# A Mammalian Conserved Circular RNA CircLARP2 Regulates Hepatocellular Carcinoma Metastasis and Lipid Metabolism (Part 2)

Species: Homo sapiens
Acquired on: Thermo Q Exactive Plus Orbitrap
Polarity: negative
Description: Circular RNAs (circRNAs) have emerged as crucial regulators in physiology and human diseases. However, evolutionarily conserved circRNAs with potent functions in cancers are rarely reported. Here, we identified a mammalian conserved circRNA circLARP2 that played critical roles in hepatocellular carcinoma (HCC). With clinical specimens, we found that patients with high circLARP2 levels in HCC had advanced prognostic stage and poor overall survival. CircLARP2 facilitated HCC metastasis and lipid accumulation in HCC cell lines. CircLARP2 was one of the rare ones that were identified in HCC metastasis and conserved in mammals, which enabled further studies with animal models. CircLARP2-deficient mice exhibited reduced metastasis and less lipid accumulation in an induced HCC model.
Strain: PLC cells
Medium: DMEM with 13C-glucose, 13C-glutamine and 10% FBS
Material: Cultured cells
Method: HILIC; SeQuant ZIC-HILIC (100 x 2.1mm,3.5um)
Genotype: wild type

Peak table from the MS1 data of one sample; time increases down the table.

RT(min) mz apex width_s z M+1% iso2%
6.69 460.199 1.9e5 3 - - -
6.70 372.312 7.7e5 3 1 28 30
6.70 620.424 2.0e5 2 - - -
6.70 372.155 1.8e5 3 - - -
6.70 118.927 5.1e5 4 - - -
6.71 391.208 1.1e6 3 1 25 -
6.71 114.934 1.0e6 4 - - -
6.71 160.935 1.0e6 2 - - -
6.71 265.266 9.9e5 3 1 24 -
6.71 459.195 9.8e5 3 - - -
6.71 594.396 9.1e5 2 1 39 10
6.71 144.923 9.0e5 23 - - -
6.71 369.205 8.9e5 3 - - -
6.71 100.926 8.8e5 12 - - -
6.71 610.391 8.5e5 2 1 44 14
6.71 363.185 8.2e5 2 1 26 -
6.71 403.163 8.0e5 4 1 23 36
6.71 400.156 7.9e5 2 1 42 9
6.71 269.280 7.5e5 3 - - -
6.71 527.183 7.2e5 4 1 20 -
6.71 374.132 7.0e5 3 1 19 31
6.71 117.919 6.8e5 5 - - -
6.71 362.283 5.9e5 2 1 13 24
6.71 554.383 5.2e5 3 1 36 27
6.71 353.164 5.0e5 2 1 12 -
6.71 557.393 4.9e5 3 1 36 -
6.71 132.923 4.7e5 5 - - -
6.71 113.926 4.1e5 4 - - -
6.71 622.431 3.5e5 2 1 60 73
6.71 571.440 3.0e5 2 - - -
6.71 361.178 3.0e5 3 1 39 -
6.71 333.254 2.9e5 3 - - -
6.71 442.166 2.8e5 3 - - -
6.71 371.212 2.8e5 3 - - -
6.71 159.939 2.8e5 2 - - -
6.71 261.253 2.7e5 3 - - -
6.71 606.436 2.6e5 2 1 55 -
6.71 195.033 2.5e5 2 - - -
6.71 126.930 2.5e5 2 - - -
6.71 569.433 2.5e5 3 1 51 -
